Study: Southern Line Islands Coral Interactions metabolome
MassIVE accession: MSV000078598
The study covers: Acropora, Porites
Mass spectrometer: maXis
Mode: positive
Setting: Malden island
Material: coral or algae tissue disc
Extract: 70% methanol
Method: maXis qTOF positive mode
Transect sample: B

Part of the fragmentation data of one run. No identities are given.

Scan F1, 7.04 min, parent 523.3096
(173.023 : 0.071)
(184.074 : 0.231)
(220.759 : 0.063)
(222.121 : 0.065)
(236.147 : 0.130)
(243.138 : 0.065)
(267.270 : 0.105)
(270.314 : 0.174)
(271.128 : 0.202)
(271.323 : 0.100)
(272.133 : 0.067)
(273.146 : 1.000)
(273.185 : 0.134)
(274.151 : 0.101)
(275.154 : 0.090)
(277.101 : 0.071)
(277.174 : 0.080)
(285.145 : 0.065)
(301.016 : 0.076)
(311.156 : 0.062)
(341.303 : 0.179)
(343.239 : 0.067)
(368.213 : 0.068)
(393.223 : 0.062)
(417.830 : 0.068)
(435.312 : 0.078)
(462.855 : 0.100)
(523.304 : 0.099)

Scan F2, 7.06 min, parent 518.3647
(84.968 : 0.193)
(104.926 : 0.182)
(135.119 : 0.208)
(141.095 : 0.185)
(143.024 : 0.212)
(145.061 : 0.201)
(151.106 : 0.216)
(158.823 : 0.216)
(166.078 : 0.185)
(195.101 : 0.208)
(207.104 : 0.189)
(263.092 : 0.185)
(265.130 : 0.212)
(270.315 : 1.000)
(271.129 : 0.355)
(271.324 : 0.201)
(273.143 : 0.247)
(277.177 : 0.201)
(301.138 : 0.274)
(315.984 : 0.228)
(336.885 : 0.201)
(419.320 : 0.189)
(438.352 : 0.220)
(451.302 : 0.193)
(458.996 : 0.235)
(459.285 : 0.869)
(461.300 : 0.220)
(469.778 : 0.224)

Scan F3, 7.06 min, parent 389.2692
(93.067 : 0.579)
(107.092 : 0.458)
(109.063 : 0.675)
(111.047 : 0.506)
(120.992 : 0.518)
(138.062 : 0.542)
(141.069 : 0.542)
(145.045 : 0.458)
(148.110 : 0.579)
(149.023 : 1.000)
(184.099 : 0.627)
(189.126 : 0.566)
(193.091 : 0.434)
(212.907 : 0.434)
(231.109 : 0.554)
(237.028 : 0.651)
(255.048 : 0.506)
(268.097 : 0.747)
(279.155 : 0.747)
(284.082 : 0.446)
(287.062 : 0.458)
(313.153 : 0.530)
(320.304 : 0.470)
(333.140 : 0.506)
(335.010 : 0.446)
(375.173 : 0.554)
(377.316 : 0.482)
(387.232 : 0.470)

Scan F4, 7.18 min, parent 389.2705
(108.991 : 0.483)
(109.101 : 0.517)
(115.973 : 0.584)
(126.071 : 0.651)
(129.072 : 0.573)
(131.085 : 0.550)
(136.926 : 0.483)
(143.079 : 0.528)
(144.090 : 0.427)
(149.027 : 0.742)
(154.942 : 0.438)
(167.101 : 0.505)
(171.008 : 0.461)
(176.103 : 0.461)
(181.026 : 0.449)
(195.002 : 0.483)
(207.079 : 0.719)
(239.098 : 0.517)
(248.147 : 0.461)
(272.150 : 0.517)
(276.116 : 0.932)
(283.881 : 0.505)
(331.127 : 0.438)
(368.771 : 0.461)
(370.251 : 0.562)
(371.236 : 0.438)
(387.204 : 0.461)
(387.250 : 1.000)

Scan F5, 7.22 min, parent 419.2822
(56.051 : 0.032)
(111.112 : 0.026)
(114.974 : 0.024)
(120.970 : 0.026)
(121.098 : 0.031)
(123.085 : 0.023)
(129.076 : 0.035)
(142.058 : 0.042)
(159.967 : 0.027)
(167.106 : 0.023)
(181.099 : 0.036)
(205.021 : 0.024)
(208.124 : 0.024)
(213.171 : 0.024)
(222.156 : 0.031)
(225.112 : 0.027)
(248.156 : 0.026)
(253.144 : 0.025)
(285.101 : 0.024)
(285.129 : 0.025)
(286.175 : 0.028)
(287.125 : 0.040)
(293.134 : 0.058)
(294.132 : 0.057)
(323.239 : 0.025)
(334.172 : 0.025)
(360.251 : 0.026)
(419.277 : 1.000)

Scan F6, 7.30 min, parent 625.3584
(125.094 : 0.107)
(158.929 : 0.105)
(177.129 : 0.095)
(181.087 : 0.097)
(184.077 : 0.095)
(194.113 : 0.088)
(197.150 : 0.103)
(205.144 : 0.126)
(263.111 : 0.097)
(275.159 : 0.088)
(290.267 : 0.105)
(299.166 : 0.130)
(300.167 : 0.120)
(349.177 : 1.000)
(350.182 : 0.357)
(350.239 : 0.092)
(351.241 : 0.090)
(356.152 : 0.118)
(359.258 : 0.139)
(361.124 : 0.092)
(366.335 : 0.097)
(375.254 : 0.134)
(376.247 : 0.092)
(376.317 : 0.103)
(377.226 : 0.097)
(392.209 : 0.109)
(444.897 : 0.130)
(581.283 : 0.090)

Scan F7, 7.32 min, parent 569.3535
(88.077 : 0.130)
(112.119 : 0.117)
(127.159 : 0.142)
(162.114 : 0.153)
(163.093 : 0.114)
(163.152 : 0.117)
(192.069 : 0.117)
(205.118 : 0.117)
(263.086 : 0.124)
(275.159 : 0.114)
(289.210 : 0.114)
(291.125 : 0.124)
(291.226 : 0.218)
(293.171 : 1.000)
(294.174 : 0.316)
(295.144 : 0.114)
(297.244 : 0.122)
(299.160 : 0.363)
(300.161 : 0.114)
(301.157 : 0.137)
(317.195 : 0.117)
(321.203 : 0.127)
(349.175 : 0.124)
(371.260 : 0.117)
(375.243 : 0.122)
(401.750 : 0.163)
(566.456 : 0.117)
(569.357 : 0.135)

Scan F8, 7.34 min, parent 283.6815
(76.950 : 0.470)
(102.067 : 0.518)
(123.120 : 0.578)
(137.098 : 1.000)
(146.995 : 0.626)
(148.040 : 0.542)
(163.150 : 0.470)
(172.048 : 0.410)
(178.034 : 0.603)
(183.045 : 0.614)
(183.215 : 0.711)
(210.957 : 0.446)
(215.126 : 0.506)
(217.941 : 0.639)
(223.036 : 0.518)
(223.126 : 0.663)
(234.949 : 0.566)
(236.983 : 0.494)
(240.229 : 0.506)
(247.104 : 0.494)
(251.135 : 0.554)
(255.103 : 0.446)
(255.125 : 0.458)
(257.132 : 0.675)
(258.037 : 0.566)
(268.309 : 0.590)
(280.067 : 0.542)
(280.157 : 0.446)

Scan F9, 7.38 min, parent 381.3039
(99.055 : 0.407)
(107.087 : 0.432)
(121.101 : 0.864)
(123.085 : 0.517)
(123.119 : 0.500)
(125.097 : 0.508)
(137.101 : 0.475)
(156.086 : 0.602)
(163.114 : 0.415)
(179.143 : 1.000)
(180.149 : 0.517)
(193.121 : 0.432)
(193.157 : 0.551)
(195.132 : 0.441)
(196.854 : 0.424)
(246.235 : 0.424)
(247.176 : 0.483)
(251.199 : 0.610)
(280.263 : 0.441)
(282.323 : 0.669)
(284.172 : 0.441)
(293.211 : 0.720)
(301.254 : 0.449)
(303.266 : 0.720)
(331.293 : 0.491)
(349.267 : 0.483)
(350.282 : 0.737)
(363.286 : 0.559)

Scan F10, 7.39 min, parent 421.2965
(103.072 : 0.188)
(111.047 : 0.179)
(120.967 : 0.232)
(122.069 : 0.196)
(145.107 : 0.183)
(147.113 : 0.210)
(193.080 : 0.223)
(202.102 : 0.179)
(207.090 : 0.192)
(210.974 : 0.188)
(222.141 : 0.183)
(223.035 : 0.250)
(245.118 : 0.201)
(250.003 : 0.205)
(254.111 : 0.223)
(287.095 : 0.196)
(291.054 : 0.188)
(292.166 : 0.277)
(309.122 : 0.254)
(332.203 : 0.205)
(333.212 : 0.201)
(343.271 : 0.210)
(356.081 : 0.183)
(381.094 : 0.183)
(403.277 : 1.000)
(404.289 : 0.188)
(419.189 : 0.277)
(419.276 : 0.719)

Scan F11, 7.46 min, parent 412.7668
(124.045 : 0.309)
(127.054 : 0.247)
(128.119 : 0.287)
(131.078 : 0.253)
(154.086 : 0.287)
(167.072 : 0.275)
(198.132 : 0.259)
(225.130 : 0.315)
(229.062 : 0.236)
(260.134 : 0.253)
(275.170 : 0.320)
(275.245 : 0.303)
(277.203 : 0.298)
(284.177 : 0.309)
(292.683 : 0.247)
(293.194 : 0.259)
(295.147 : 0.399)
(296.119 : 0.281)
(299.163 : 1.000)
(300.167 : 0.455)
(300.198 : 0.281)
(301.154 : 0.270)
(302.202 : 0.253)
(313.146 : 0.242)
(355.214 : 0.253)
(371.163 : 0.247)
(390.202 : 0.337)
(411.195 : 0.264)

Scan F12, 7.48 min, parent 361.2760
(105.070 : 0.444)
(112.054 : 0.444)
(116.060 : 0.467)
(121.069 : 0.533)
(123.076 : 0.556)
(123.116 : 0.489)
(128.988 : 0.789)
(133.066 : 0.356)
(154.084 : 0.356)
(157.102 : 0.556)
(164.916 : 0.467)
(170.067 : 0.400)
(179.142 : 1.000)
(185.056 : 0.578)
(203.065 : 0.400)
(207.073 : 0.533)
(217.159 : 0.500)
(219.094 : 0.356)
(236.012 : 0.467)
(245.081 : 0.378)
(249.107 : 0.478)
(261.152 : 0.356)
(268.299 : 0.644)
(271.156 : 0.367)
(285.038 : 0.500)
(296.084 : 0.478)
(303.188 : 0.411)
(343.216 : 0.544)

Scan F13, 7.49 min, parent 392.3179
(136.074 : 0.302)
(139.046 : 0.419)
(142.078 : 0.316)
(156.081 : 0.302)
(161.086 : 0.323)
(164.107 : 0.382)
(175.127 : 0.368)
(179.145 : 0.279)
(183.045 : 0.390)
(183.109 : 0.287)
(190.165 : 0.382)
(207.136 : 0.368)
(229.161 : 0.279)
(236.177 : 0.294)
(239.024 : 0.323)
(239.110 : 0.346)
(252.135 : 0.360)
(262.177 : 1.000)
(263.185 : 0.287)
(277.200 : 0.471)
(278.142 : 0.382)
(289.881 : 0.287)
(304.236 : 0.302)
(323.085 : 0.309)
(333.085 : 0.287)
(353.105 : 0.294)
(359.303 : 0.419)
(390.252 : 0.309)

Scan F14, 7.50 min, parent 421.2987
(134.085 : 0.213)
(158.019 : 0.193)
(171.120 : 0.188)
(181.047 : 0.167)
(207.029 : 0.197)
(207.090 : 0.209)
(210.963 : 0.213)
(219.114 : 0.188)
(229.071 : 0.209)
(237.108 : 0.193)
(274.143 : 0.167)
(291.173 : 0.176)
(294.214 : 0.226)
(309.238 : 0.184)
(311.893 : 0.218)
(317.263 : 0.205)
(331.228 : 0.167)
(332.189 : 0.322)
(339.281 : 0.176)
(339.318 : 0.222)
(359.258 : 0.172)
(394.178 : 0.167)
(403.281 : 1.000)
(404.283 : 0.226)
(418.183 : 0.197)
(419.279 : 0.414)
(419.317 : 0.193)
(419.490 : 0.184)

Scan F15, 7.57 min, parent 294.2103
(60.975 : 0.450)
(92.056 : 0.428)
(98.974 : 0.461)
(101.998 : 0.341)
(104.067 : 0.428)
(105.970 : 0.406)
(109.097 : 0.483)
(115.056 : 0.725)
(117.077 : 0.363)
(118.921 : 0.539)
(121.099 : 0.396)
(124.054 : 0.472)
(124.989 : 0.483)
(128.062 : 0.472)
(129.069 : 0.461)
(130.080 : 1.000)
(132.092 : 0.406)
(136.931 : 0.549)
(141.926 : 0.472)
(154.947 : 0.505)
(178.028 : 0.450)
(197.016 : 0.494)
(202.108 : 0.417)
(205.076 : 0.450)
(208.999 : 0.483)
(210.963 : 0.439)
(225.040 : 0.450)
(232.961 : 0.461)

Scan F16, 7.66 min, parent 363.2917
(96.044 : 0.322)
(109.990 : 0.296)
(121.108 : 0.322)
(123.082 : 1.000)
(123.118 : 0.362)
(128.062 : 0.579)
(148.115 : 0.322)
(156.037 : 0.329)
(164.921 : 0.342)
(171.027 : 0.322)
(176.090 : 0.322)
(180.151 : 0.342)
(229.119 : 0.303)
(234.178 : 0.322)
(234.894 : 0.290)
(235.129 : 0.303)
(238.846 : 0.296)
(252.920 : 0.309)
(275.064 : 0.296)
(284.119 : 0.434)
(284.209 : 0.303)
(296.064 : 0.316)
(299.137 : 0.309)
(307.219 : 0.303)
(317.178 : 0.421)
(348.283 : 0.434)
(361.124 : 0.296)
(361.270 : 0.428)

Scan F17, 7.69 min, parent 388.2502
(111.052 : 0.554)
(115.052 : 0.446)
(119.086 : 0.489)
(119.841 : 0.511)
(120.083 : 0.478)
(123.085 : 0.565)
(128.987 : 0.891)
(135.096 : 0.543)
(140.170 : 0.489)
(141.055 : 0.457)
(148.107 : 0.467)
(156.813 : 0.435)
(159.949 : 0.609)
(167.106 : 0.739)
(168.103 : 0.641)
(176.116 : 0.522)
(185.016 : 0.576)
(190.987 : 0.587)
(195.118 : 0.446)
(219.070 : 0.522)
(261.113 : 0.500)
(276.125 : 1.000)
(281.110 : 0.489)
(309.140 : 0.478)
(332.200 : 0.533)
(341.184 : 0.489)
(375.134 : 0.457)
(388.247 : 0.620)

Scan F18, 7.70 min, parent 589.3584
(130.062 : 0.297)
(173.165 : 0.238)
(182.891 : 0.297)
(188.101 : 0.238)
(196.098 : 0.265)
(217.996 : 0.238)
(233.198 : 0.232)
(259.110 : 0.276)
(263.163 : 0.232)
(272.110 : 0.276)
(286.311 : 0.492)
(287.312 : 0.557)
(289.122 : 0.238)
(289.163 : 0.319)
(291.236 : 0.427)
(304.253 : 0.286)
(305.163 : 0.270)
(307.162 : 0.232)
(325.177 : 1.000)
(326.178 : 0.438)
(331.177 : 0.243)
(337.082 : 0.265)
(337.276 : 0.297)
(369.221 : 0.281)
(387.211 : 0.243)
(410.873 : 0.249)
(505.187 : 0.276)
(587.232 : 0.281)

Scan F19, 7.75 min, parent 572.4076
(117.090 : 0.219)
(157.102 : 0.538)
(175.136 : 0.267)
(177.113 : 0.224)
(201.085 : 0.186)
(209.151 : 0.195)
(215.150 : 0.271)
(234.175 : 0.219)
(265.130 : 0.229)
(268.113 : 0.209)
(270.311 : 0.219)
(270.933 : 0.209)
(271.123 : 0.352)
(315.227 : 0.233)
(317.926 : 0.329)
(322.231 : 0.200)
(325.175 : 1.000)
(326.178 : 0.348)
(327.177 : 0.200)
(373.198 : 0.271)
(406.263 : 0.291)
(417.268 : 0.229)
(443.375 : 0.238)
(447.292 : 0.200)
(470.279 : 0.209)
(509.419 : 0.205)
(527.158 : 0.205)
(538.436 : 0.195)

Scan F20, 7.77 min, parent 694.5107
(178.084 : 0.144)
(220.172 : 0.136)
(262.182 : 0.171)
(325.177 : 0.393)
(326.179 : 0.128)
(326.213 : 0.113)
(335.185 : 0.131)
(341.144 : 0.113)
(373.314 : 0.108)
(374.321 : 0.134)
(388.222 : 0.111)
(389.271 : 0.247)
(391.242 : 1.000)
(391.274 : 0.292)
(392.249 : 0.186)
(392.316 : 0.307)
(393.255 : 0.149)
(393.326 : 0.252)
(395.112 : 0.108)
(414.318 : 0.128)
(432.807 : 0.111)
(451.235 : 0.123)
(457.204 : 0.108)
(484.841 : 0.123)
(557.313 : 0.108)
(601.413 : 0.113)
(631.216 : 0.123)
(691.537 : 0.108)

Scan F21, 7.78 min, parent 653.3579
(107.088 : 0.436)
(123.001 : 0.527)
(179.177 : 0.382)
(187.085 : 0.391)
(223.098 : 0.382)
(269.255 : 0.400)
(280.211 : 0.382)
(323.193 : 0.809)
(325.176 : 1.000)
(349.127 : 0.436)
(349.199 : 0.727)
(349.230 : 0.418)
(350.176 : 0.409)
(350.237 : 0.382)
(351.202 : 0.400)
(353.193 : 0.418)
(354.188 : 0.446)
(355.084 : 0.418)
(374.309 : 0.937)
(386.762 : 0.391)
(389.263 : 0.409)
(419.312 : 0.400)
(468.305 : 0.400)
(472.259 : 0.409)
(512.285 : 0.418)
(542.277 : 0.446)
(558.310 : 0.391)
(651.396 : 0.427)

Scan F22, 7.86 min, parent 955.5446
(265.172 : 0.057)
(289.153 : 0.039)
(323.200 : 0.039)
(325.096 : 0.040)
(325.177 : 1.000)
(326.181 : 0.257)
(327.190 : 0.056)
(332.915 : 0.040)
(367.190 : 0.037)
(371.140 : 0.045)
(373.222 : 0.057)
(397.271 : 0.044)
(424.904 : 0.052)
(528.796 : 0.040)
(554.479 : 0.045)
(621.398 : 0.037)
(626.205 : 0.054)
(630.460 : 0.070)
(653.348 : 0.113)
(654.363 : 0.071)
(655.446 : 0.037)
(659.222 : 0.056)
(680.428 : 0.046)
(686.860 : 0.046)
(830.730 : 0.051)
(865.852 : 0.037)
(890.535 : 0.049)
(929.165 : 0.037)

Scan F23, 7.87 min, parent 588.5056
(119.086 : 0.343)
(121.025 : 0.291)
(151.077 : 0.336)
(155.007 : 0.425)
(189.083 : 0.381)
(190.094 : 0.373)
(201.077 : 0.299)
(203.026 : 0.313)
(207.101 : 0.299)
(208.137 : 0.306)
(230.196 : 0.351)
(233.086 : 0.321)
(261.896 : 0.351)
(277.210 : 0.299)
(279.086 : 0.321)
(286.311 : 1.000)
(287.310 : 0.336)
(289.182 : 0.343)
(305.137 : 0.313)
(309.165 : 0.313)
(312.298 : 0.299)
(319.034 : 0.321)
(325.181 : 0.507)
(355.128 : 0.351)
(369.964 : 0.351)
(371.060 : 0.313)
(410.224 : 0.366)
(586.358 : 0.321)

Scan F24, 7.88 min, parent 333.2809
(95.084 : 0.096)
(113.006 : 0.102)
(137.051 : 0.094)
(147.072 : 0.091)
(149.068 : 0.129)
(152.111 : 0.091)
(154.947 : 0.109)
(157.015 : 0.091)
(157.098 : 0.112)
(169.062 : 0.104)
(169.155 : 0.096)
(172.950 : 0.104)
(181.090 : 0.104)
(181.125 : 0.104)
(183.093 : 0.086)
(195.090 : 0.091)
(210.986 : 0.086)
(223.015 : 0.099)
(224.127 : 1.000)
(231.082 : 0.081)
(275.126 : 0.104)
(279.049 : 0.124)
(293.109 : 0.084)
(299.220 : 0.102)
(301.140 : 0.104)
(303.178 : 0.094)
(313.199 : 0.119)
(331.208 : 0.249)

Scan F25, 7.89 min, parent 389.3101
(91.054 : 0.391)
(106.062 : 0.362)
(125.098 : 0.476)
(137.128 : 0.371)
(141.057 : 0.371)
(149.026 : 0.819)
(164.924 : 0.429)
(173.112 : 0.457)
(174.985 : 0.467)
(184.013 : 0.391)
(191.061 : 0.362)
(207.093 : 0.448)
(207.113 : 0.524)
(234.050 : 0.381)
(255.064 : 0.438)
(261.152 : 0.371)
(277.223 : 0.409)
(281.097 : 0.419)
(329.181 : 0.429)
(343.195 : 1.000)
(344.199 : 0.638)
(369.222 : 0.495)
(369.264 : 0.429)
(375.135 : 0.429)
(375.212 : 0.419)
(387.184 : 0.543)
(387.237 : 0.886)
(387.403 : 0.400)

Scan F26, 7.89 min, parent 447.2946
(121.106 : 0.282)
(125.096 : 0.294)
(128.965 : 0.294)
(135.006 : 0.341)
(149.133 : 0.294)
(163.114 : 0.229)
(178.985 : 0.271)
(182.055 : 0.300)
(193.080 : 0.241)
(199.061 : 0.306)
(250.133 : 0.235)
(257.872 : 0.300)
(257.968 : 0.288)
(263.173 : 0.247)
(290.135 : 0.253)
(329.243 : 0.282)
(332.106 : 0.282)
(333.205 : 0.235)
(343.146 : 0.312)
(343.192 : 0.294)
(344.200 : 0.235)
(359.205 : 0.259)
(363.173 : 0.288)
(389.305 : 0.241)
(390.292 : 0.235)
(391.228 : 0.347)
(445.329 : 1.000)
(447.301 : 0.977)

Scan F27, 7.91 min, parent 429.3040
(95.090 : 0.333)
(109.099 : 0.357)
(110.107 : 0.294)
(123.043 : 0.270)
(123.120 : 0.357)
(153.023 : 0.389)
(177.025 : 0.397)
(179.065 : 0.270)
(181.082 : 0.333)
(189.088 : 0.333)
(200.047 : 0.278)
(207.110 : 0.365)
(221.190 : 0.349)
(226.101 : 0.302)
(241.136 : 0.310)
(249.104 : 0.294)
(251.081 : 0.349)
(272.172 : 0.302)
(311.278 : 0.294)
(318.302 : 0.278)
(323.110 : 0.310)
(328.207 : 0.294)
(337.356 : 0.278)
(343.201 : 1.000)
(358.168 : 0.310)
(361.208 : 0.714)
(368.094 : 0.302)
(427.288 : 0.278)

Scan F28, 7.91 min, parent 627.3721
(157.127 : 0.298)
(183.107 : 0.335)
(192.870 : 0.286)
(225.183 : 0.329)
(290.216 : 0.298)
(295.133 : 0.298)
(305.181 : 0.317)
(322.273 : 0.286)
(325.178 : 1.000)
(326.178 : 0.373)
(327.187 : 0.391)
(327.218 : 0.689)
(331.224 : 0.317)
(333.289 : 0.280)
(334.070 : 0.298)
(337.162 : 0.280)
(343.196 : 0.416)
(349.157 : 0.298)
(349.210 : 0.472)
(357.186 : 0.317)
(375.290 : 0.416)
(386.244 : 0.317)
(417.699 : 0.373)
(517.308 : 0.298)
(536.382 : 0.298)
(543.133 : 0.292)
(625.301 : 0.528)
(625.310 : 0.348)

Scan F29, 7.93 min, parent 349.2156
(65.071 : 0.444)
(72.073 : 0.422)
(98.063 : 0.600)
(107.089 : 0.567)
(119.084 : 0.511)
(121.106 : 0.444)
(123.076 : 0.467)
(123.120 : 0.522)
(131.085 : 1.000)
(147.087 : 0.556)
(156.009 : 0.622)
(165.089 : 0.422)
(171.031 : 0.511)
(179.137 : 0.656)
(180.151 : 0.578)
(181.049 : 0.478)
(201.130 : 0.400)
(203.170 : 0.433)
(215.120 : 0.511)
(231.145 : 0.389)
(236.128 : 0.444)
(237.117 : 0.378)
(306.141 : 0.489)
(335.217 : 0.389)
(336.198 : 0.567)
(338.237 : 0.567)
(346.335 : 0.422)
(347.215 : 0.378)

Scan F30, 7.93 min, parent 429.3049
(99.043 : 0.873)
(121.027 : 0.964)
(123.045 : 0.818)
(143.088 : 0.855)
(145.131 : 0.764)
(153.050 : 0.818)
(158.964 : 0.764)
(170.080 : 0.655)
(181.162 : 0.691)
(192.991 : 0.745)
(193.121 : 0.764)
(223.960 : 0.745)
(247.060 : 0.891)
(251.080 : 0.855)
(255.089 : 0.709)
(263.130 : 0.691)
(277.160 : 0.909)
(279.188 : 0.836)
(281.113 : 0.836)
(289.142 : 0.691)
(302.163 : 0.745)
(331.159 : 0.928)
(348.219 : 0.800)
(363.249 : 0.727)
(373.251 : 0.982)
(378.960 : 0.745)
(386.233 : 0.691)
(427.310 : 1.000)
